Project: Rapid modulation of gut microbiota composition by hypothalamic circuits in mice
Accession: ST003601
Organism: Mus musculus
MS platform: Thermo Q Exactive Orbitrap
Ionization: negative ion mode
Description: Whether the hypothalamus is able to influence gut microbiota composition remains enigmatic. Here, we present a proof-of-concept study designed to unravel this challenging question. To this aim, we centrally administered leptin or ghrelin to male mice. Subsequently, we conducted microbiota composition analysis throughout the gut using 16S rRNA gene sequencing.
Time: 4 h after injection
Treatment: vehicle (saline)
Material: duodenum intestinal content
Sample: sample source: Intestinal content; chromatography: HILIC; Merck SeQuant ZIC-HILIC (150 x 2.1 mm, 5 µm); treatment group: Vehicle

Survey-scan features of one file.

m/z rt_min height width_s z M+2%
128.0367 8.62 2.2e6 13 - -
254.0155 8.62 1.1e6 13 - -
231.9320 8.62 1.1e6 19 - -
201.1253 8.68 5.5e6 10 1 -
112.9870 8.68 5.4e6 45 - -
149.9956 8.68 2.2e6 189 1 -
235.0728 8.73 2.6e6 10 - -
401.2407 8.73 1.4e6 13 1 -
437.2172 8.73 1.4e6 16 1 27
366.1804 8.73 1.2e6 13 1 25
167.0222 8.78 2.5e7 13 - -
747.5667 8.78 4.7e6 13 1 11
737.5383 8.84 1.5e6 13 1 39
235.1091 8.84 1.2e6 10 - -
91.0044 8.89 1.5e8 49 - -
217.0489 8.89 1.9e7 10 1 30
80.9752 8.89 1.5e7 13 - -
414.2361 8.89 1.1e7 13 1 -
450.2125 8.89 6.4e6 13 1 -
175.0258 8.89 4.9e6 29 1 -
203.0834 8.89 3.1e6 10 - -
452.1555 8.89 2.2e6 13 - -
416.1789 8.89 2.1e6 13 1 -
329.1468 8.89 1.9e6 13 1 -
357.0893 8.89 1.7e6 23 1 5
365.1236 8.89 1.6e6 13 - -
181.0727 8.89 1.2e6 13 - -
256.0595 8.95 2.1e7 13 1 29
160.8432 8.95 1.4e7 16 - -
162.8403 8.95 1.3e7 16 - -
82.9724 8.95 9.6e6 13 - -
554.3027 8.95 4.7e6 10 1 27
564.3314 8.95 3.0e6 10 1 -
128.0367 8.95 2.4e6 32 - -
242.0786 8.95 9.2e5 16 1 -
344.1831 8.95 8.9e5 13 - -
558.3341 9.00 8.9e6 10 1 31
568.3626 9.00 4.9e6 10 1 -
231.1353 9.00 1.5e6 10 - -
80.9753 9.06 5.4e7 26 - -
556.3184 9.06 1.2e6 13 1 -
348.1602 9.06 8.2e5 13 1 -
296.6172 9.11 4.2e7 13 2 -
530.3015 9.11 2.2e7 13 1 30
540.3298 9.11 1.1e7 10 1 -
594.2413 9.11 6.5e6 13 1 8
297.6151 9.11 2.9e6 13 2 -
217.0490 9.16 1.3e7 10 - -
219.0460 9.16 4.0e6 10 - -
70.9462 9.16 2.8e6 20 - -
148.0451 9.16 2.5e6 13 - -
184.0213 9.16 2.2e6 13 1 33
142.9741 9.16 1.6e6 10 - -
265.1192 9.16 1.1e6 16 - -
72.9433 9.22 3.1e6 10 - -
208.9353 9.22 2.5e6 19 - -
210.9322 9.22 8.9e5 26 - -
215.0336 9.27 5.6e7 13 1 33
112.9871 9.27 1.4e6 19 - -
146.0834 9.27 1.2e6 10 - -
80.9753 9.32 7.0e7 13 1 44
70.9462 9.32 6.2e6 13 - -
140.9772 9.32 4.7e6 16 - -
142.9741 9.32 4.6e6 13 - -
195.9769 9.32 4.3e6 16 - -
72.9433 9.32 4.3e6 16 - -
87.9732 9.32 3.4e6 16 - -
193.9798 9.32 3.2e6 16 - -
89.9704 9.32 2.4e6 16 - -
197.9740 9.32 2.0e6 16 - -
144.9712 9.32 1.5e6 16 - -
125.9477 9.32 1.1e6 16 - -
123.9506 9.32 9.6e5 16 - -
80.9753 9.38 7.5e7 35 1 41
278.0549 9.38 2.8e6 13 - -
199.0385 9.38 1.3e6 10 - -
164.8372 9.43 9.8e6 26 1 12
245.0434 9.43 8.1e6 13 1 31
218.9658 9.43 2.6e6 42 1 32
317.0645 9.43 1.4e6 13 1 33
258.1093 9.43 9.5e5 13 - -
223.0860 9.43 8.4e5 13 - -
160.8432 9.49 3.8e7 13 1 95
197.8087 9.49 7.4e6 13 1 43
195.8116 9.49 5.5e6 13 1 -
128.0366 9.49 3.3e6 19 - -
187.1096 9.49 3.1e6 13 1 -
255.8222 9.49 2.6e6 13 - -
257.8192 9.49 2.6e6 13 - -
158.8478 9.49 2.3e6 16 - -
373.2094 9.49 2.0e6 13 - -
409.1860 9.49 1.4e6 13 - -
132.8691 9.49 1.0e6 70 - -
221.9033 9.49 8.2e5 26 - -
221.0936 9.54 1.6e6 16 - -
289.0694 9.54 1.5e6 13 - -
133.0156 9.59 6.1e7 54 1 1
226.9969 9.59 5.6e6 29 1 -
237.0376 9.59 1.5e6 13 - -
173.0101 9.59 1.5e6 45 1 -
208.9352 9.59 8.5e5 16 - -
82.9546 9.59 8.2e5 19 - -
61.9883 9.65 5.3e6 39 - -
116.0731 9.65 9.9e5 13 - -
126.9372 9.65 9.4e5 73 - -
305.0181 9.70 2.7e6 13 - -
343.1990 9.70 1.9e6 13 1 -
379.1756 9.70 1.8e6 13 1 35
334.1444 9.70 1.0e6 10 - -
91.0013 9.70 1.0e6 48 - -
160.8433 9.75 1.9e7 13 - -
162.8403 9.75 1.8e7 13 - -
217.1198 9.75 2.9e6 16 1 -
134.0191 9.75 1.7e6 26 - -
251.1038 9.75 1.7e6 10 - -
187.8618 9.75 1.2e6 26 - -
244.1304 9.75 1.1e6 10 - -
314.1722 9.75 1.0e6 16 - -
258.1457 9.75 1.0e6 16 1 -
91.0044 9.81 1.6e8 39 - -
140.9873 9.81 8.5e5 57 - -
278.1145 9.81 8.2e5 13 - -
215.0336 9.86 1.8e7 13 1 32
225.0622 9.86 9.8e6 10 1 -
179.0571 9.86 6.2e6 13 1 -
89.0251 9.86 5.9e6 106 - -
124.0086 9.86 2.9e6 13 - -
242.0520 9.86 2.3e6 13 1 -
180.0677 9.92 2.3e7 13 1 -
254.9817 9.92 5.4e6 16 - -
115.0050 9.92 3.0e6 39 - -
190.0947 9.92 1.7e6 10 - -
529.2620 9.92 1.7e6 13 - -
322.1409 9.92 1.2e6 13 - -
288.1564 9.92 9.5e5 16 1 -
80.9753 9.97 2.9e7 44 - -
386.2046 9.97 1.3e6 13 - -
297.1456 9.97 1.2e6 9 - -
152.0495 10.02 3.5e6 13 - -
154.0466 10.02 1.1e6 9 - -
251.1037 10.07 9.8e5 16 - -
245.9842 10.07 8.6e5 25 - -
163.0816 10.07 8.1e5 13 - -
174.0417 10.13 2.1e6 13 - -
91.0017 10.13 1.1e6 38 - -
351.1441 10.13 8.5e5 9 - -
315.1674 10.18 1.3e6 13 1 -
162.8402 10.23 3.8e6 16 - -
182.9976 10.23 1.8e6 16 - -
187.9427 10.23 1.1e6 38 - -
197.8086 10.28 4.1e6 25 - -
152.9970 10.28 3.8e6 13 - -
195.8115 10.28 3.2e6 22 - -
257.8191 10.28 1.9e6 13 - -
255.8221 10.28 1.9e6 13 - -
199.8057 10.28 1.8e6 25 - -
101.0254 10.28 1.7e6 16 - -
91.0044 10.39 1.9e8 38 - -
231.9320 10.39 1.1e7 41 - -
254.9817 10.39 9.2e6 19 1 4
61.9883 10.39 4.7e6 16 - -
185.0229 10.39 2.8e6 13 1 -
232.9314 10.39 9.7e5 51 1 -
117.0207 10.44 5.8e6 83 1 1
173.0941 10.44 8.3e5 13 - -
128.0367 10.50 7.3e6 54 1 -
366.0801 10.50 6.5e6 13 - -
115.0050 10.50 3.4e6 41 1 -
111.0213 10.50 2.7e6 25 1 -
195.0518 10.50 9.4e5 51 1 -
190.0188 10.50 8.9e5 22 - -
154.9997 10.50 8.3e5 29 1 -
89.0251 10.55 5.7e6 137 - -
206.1040 10.55 2.4e6 19 1 -
209.0673 10.55 1.4e6 32 1 -
93.0086 10.60 2.0e6 29 - -
217.1199 10.60 9.6e5 13 1 -
151.0272 10.60 8.8e5 44 - -
91.0043 10.65 2.0e8 9 - -
118.9320 10.71 1.3e6 16 - -
128.9610 10.76 1.6e8 16 1 8
296.8824 10.76 1.5e7 16 1 20
212.9216 10.76 1.2e7 16 1 13
380.8438 10.76 6.9e6 16 1 27
464.8049 10.76 2.7e6 16 1 38
548.7652 10.76 1.5e6 13 - -
130.0885 10.87 2.9e6 22 1 -
148.0450 10.87 2.8e6 26 - -
164.0727 10.87 2.3e6 29 1 -
134.0485 10.87 1.0e6 70 1 -
207.9694 10.92 1.9e7 10 - -
124.0087 10.97 3.1e8 13 1 4
91.0044 10.97 2.0e8 57 - -
125.0080 10.97 2.2e6 10 - -
79.9573 10.97 1.5e6 10 - -
125.0057 10.97 1.0e6 13 - -
130.0522 11.08 1.3e6 13 - -
160.0626 11.08 1.1e6 10 - -
118.0524 11.13 9.9e7 13 1 1
123.0628 11.13 1.2e7 13 - -
61.9883 11.13 4.8e6 9 - -
331.1625 11.13 3.6e6 13 - -
215.1042 11.13 3.5e6 9 - -
231.9320 11.13 3.2e6 13 - -
345.1782 11.13 2.7e6 13 - -
135.0314 11.13 2.6e6 16 - -
304.1514 11.13 2.5e6 13 - -
173.0100 11.13 1.1e6 13 - -
72.0092 11.13 1.1e6 13 - -
274.1406 11.13 1.0e6 13 - -
133.0155 11.19 4.4e7 25 1 1
88.0410 11.19 5.7e6 9 - -
191.0503 11.19 1.5e6 13 - -
196.0292 11.19 1.1e6 9 - -
115.0050 11.19 1.1e6 29 - -
195.0517 11.19 1.0e6 25 - -
237.0885 11.19 8.1e5 16 - -
130.0634 11.29 1.5e8 13 1 -
88.0410 11.29 3.7e7 9 1 -
261.1315 11.29 1.9e7 13 - -
176.0686 11.29 4.0e6 13 - -
131.0604 11.29 1.6e6 13 - -
198.0503 11.29 1.3e6 16 - -
74.0249 11.29 1.1e6 19 - -
245.0433 11.34 1.4e7 9 1 -
110.9866 11.40 4.7e6 13 - -
203.1043 11.40 8.3e5 13 - -
91.0044 11.45 1.9e8 22 - -
108.0137 11.45 6.4e6 13 - -
159.0786 11.45 3.6e6 13 - -
112.0529 11.45 2.9e6 16 - -
80.9753 11.45 1.7e6 32 - -
146.0471 11.50 4.9e7 13 1 -
214.0339 11.55 8.3e6 13 - -
112.0530 11.55 2.9e6 13 - -
168.0287 11.55 1.9e6 13 - -
112.9870 11.61 2.2e8 22 1 1
248.9606 11.61 5.0e7 19 1 -
180.9741 11.61 4.8e7 19 1 1
316.9482 11.61 3.0e7 19 - -
384.9355 11.61 1.6e7 19 - -
306.0764 11.61 7.4e6 13 1 -
328.0584 11.61 5.8e6 13 1 -
396.0461 11.61 2.9e6 10 - -
91.0017 11.61 1.4e6 61 - -
464.0329 11.61 1.2e6 10 - -
346.0560 11.66 8.4e5 38 - -
225.0621 11.72 3.2e6 13 1 -
112.9832 11.72 1.2e6 22 - -
91.0016 11.77 1.5e6 48 - -
145.0630 11.82 1.2e7 13 1 -
213.0499 11.82 5.6e6 9 - -
281.0365 11.82 2.6e6 9 - -
349.0242 11.82 1.6e6 13 - -
323.0286 11.82 1.2e6 13 1 -
91.0044 11.87 2.1e8 13 1 1
128.0366 11.87 6.3e6 22 - -
91.0044 11.98 2.1e8 13 1 1
131.0475 12.03 1.9e7 13 1 -
104.0364 12.03 1.4e7 13 1 -
61.9882 12.03 2.2e6 10 - -
172.0238 12.03 1.9e6 13 - -
189.0889 12.03 1.2e6 10 - -
199.0344 12.03 9.7e5 13 - -
113.0370 12.03 8.4e5 13 - -
132.0315 12.08 2.9e7 13 1 -
133.0155 12.08 1.6e7 13 1 1
171.0075 12.08 6.4e6 13 1 5
112.0530 12.08 3.7e6 32 - -
137.0418 12.08 1.4e6 10 - -
195.0518 12.08 1.4e6 86 1 -
108.0436 12.08 8.5e5 13 - -
219.0991 12.24 1.3e6 13 - -
359.1686 12.30 1.6e6 13 - -
61.9883 12.40 3.6e6 26 - -
93.0087 12.40 1.9e6 19 - -
146.9672 12.40 1.5e6 29 - -
175.0733 12.51 2.0e6 16 1 -
174.0894 12.62 9.0e6 10 1 -
131.0839 12.62 2.0e6 10 - -
237.0844 12.62 1.2e6 10 - -
91.0044 12.67 2.0e8 26 - -
214.0494 12.72 3.7e7 13 1 -
89.0251 12.83 5.0e6 67 - -
133.0155 12.94 1.2e7 83 1 1
61.9883 12.94 4.2e6 22 - -
231.9320 12.94 1.5e6 64 - -
205.0835 12.99 1.8e6 13 1 -
96.9704 12.99 1.5e6 32 - -
91.0044 13.04 1.9e8 16 1 -
61.9884 13.10 4.3e6 19 - -
91.0044 13.26 2.2e8 35 1 -
61.9883 13.26 4.6e6 13 - -
146.9671 13.26 1.2e6 35 - -
245.9843 13.31 9.4e5 61 - -
112.0530 13.36 5.3e6 170 1 -
302.1014 13.47 6.0e7 13 1 2
242.0802 13.47 6.4e6 13 1 -
559.2044 13.47 3.2e6 13 1 -
161.0579 13.63 9.4e5 13 - -
91.0044 13.84 2.1e8 35 1 -
89.0251 13.95 5.3e6 29 - -
376.1477 13.95 2.6e6 16 1 -
191.0682 13.95 2.6e6 13 - -
232.0942 13.95 9.3e5 13 - -
231.9320 14.00 1.4e6 61 - -
61.9883 14.06 5.3e6 22 - -
128.0366 14.11 7.5e6 16 1 -
92.0076 14.11 5.0e6 26 - -
146.9671 14.27 2.4e6 45 - -
91.0044 14.43 2.1e8 42 1 -
89.0251 14.54 5.2e6 35 - -
228.0649 14.59 3.1e7 16 1 1
168.0441 14.59 4.7e6 16 1 -
61.9882 14.59 1.4e6 13 - -
411.1305 14.59 1.1e6 16 1 -
91.0044 14.70 2.1e8 35 1 -
194.9283 15.07 1.1e7 10 - -
96.9610 15.07 8.3e6 16 - -
91.0016 15.07 1.6e6 29 - -
61.9883 15.12 4.5e6 26 - -
231.9319 15.12 1.3e6 61 - -
128.0367 15.23 5.3e6 35 - -
112.0530 15.39 3.6e6 29 - -
92.0077 15.55 5.1e6 48 - -
128.0367 15.60 4.9e6 26 - -
61.9883 15.65 5.3e6 35 - -
146.9672 15.87 3.3e6 48 - -
112.0530 15.87 3.1e6 41 - -
91.0044 16.03 2.3e8 29 1 -
128.0366 16.08 6.0e6 16 - -
154.0634 16.13 2.2e7 16 1 1
163.0745 16.13 4.3e6 16 - -
217.0582 16.13 2.1e6 16 1 -
309.1314 16.13 1.2e6 13 - -
61.9883 16.24 5.7e6 42 - -
89.0251 16.24 5.2e6 61 - -
112.0530 16.45 2.8e6 42 - -
173.1053 16.51 1.0e7 13 1 -
91.0044 16.67 2.1e8 26 1 1
61.9883 16.72 5.3e6 16 - -
91.0015 16.77 1.8e6 38 - -
89.0251 16.83 5.8e6 29 - -
91.0044 16.88 2.4e8 55 1 1
89.0251 17.47 5.7e6 58 - -
92.0076 17.68 5.1e6 22 - -
91.0071 17.68 1.6e6 51 - -
61.9883 17.89 6.0e6 58 - -
112.0529 18.00 1.9e6 13 - -
162.8402 18.00 1.8e6 45 - -
89.0251 18.21 5.3e6 19 - -
91.0044 18.27 2.2e8 42 1 -
61.9883 18.37 5.7e6 45 - -
91.0016 18.48 1.6e6 106 - -
91.0044 18.69 2.4e8 19 1 -
128.0366 18.69 5.1e6 105 - -
91.0044 18.96 2.4e8 13 - -
160.8431 19.07 2.9e6 42 - -
89.0251 19.23 5.3e6 64 - -
162.8402 19.23 3.0e6 48 - -
91.0044 19.33 2.4e8 54 1 1
92.0076 19.54 5.3e6 19 - -
112.0530 19.60 1.8e6 138 - -
187.8619 19.65 7.8e6 90 1 64
160.8431 19.65 4.4e6 74 - -
214.8806 19.65 2.8e6 80 - -
92.0077 19.71 5.6e6 26 - -
61.9883 19.92 5.2e6 19 - -
216.8774 19.97 8.4e5 83 - -
146.9672 20.03 8.2e6 266 - -
93.0086 20.03 2.3e6 13 - -
61.9883 20.13 5.4e6 26 - -
164.8371 20.13 1.2e6 112 1 -
92.0077 20.24 5.3e6 23 - -
61.9883 20.35 5.2e6 16 - -
128.0366 20.40 4.8e6 13 - -
91.0044 20.45 2.3e8 42 - -
174.9570 20.45 2.8e6 39 - -
128.0369 20.51 1.9e6 23 - -
160.8431 20.72 3.4e6 26 - -
91.0014 20.72 1.6e6 61 - -
89.0251 21.10 5.3e6 128 - -
61.9883 21.15 5.5e6 19 - -
91.0018 21.15 1.8e6 74 - -
91.0044 21.31 2.3e8 45 - -
128.0367 21.47 6.5e6 38 - -
91.0044 21.58 2.4e8 22 1 -
61.9883 21.58 5.3e6 19 - -
92.0077 22.39 5.4e6 26 - -
160.8432 22.39 4.9e6 145 - -
164.8371 22.39 1.3e6 257 1 -
111.0213 22.49 9.8e5 23 - -
91.0044 22.54 2.4e8 68 - -
93.0086 22.54 2.4e6 132 - -
146.9672 23.35 9.1e6 221 - -
89.0251 23.35 5.5e6 231 - -
91.0044 23.57 2.3e8 32 - -
160.8432 23.57 4.0e6 35 - -
128.0366 23.62 4.6e6 35 - -
93.0087 23.89 1.9e6 16 - -
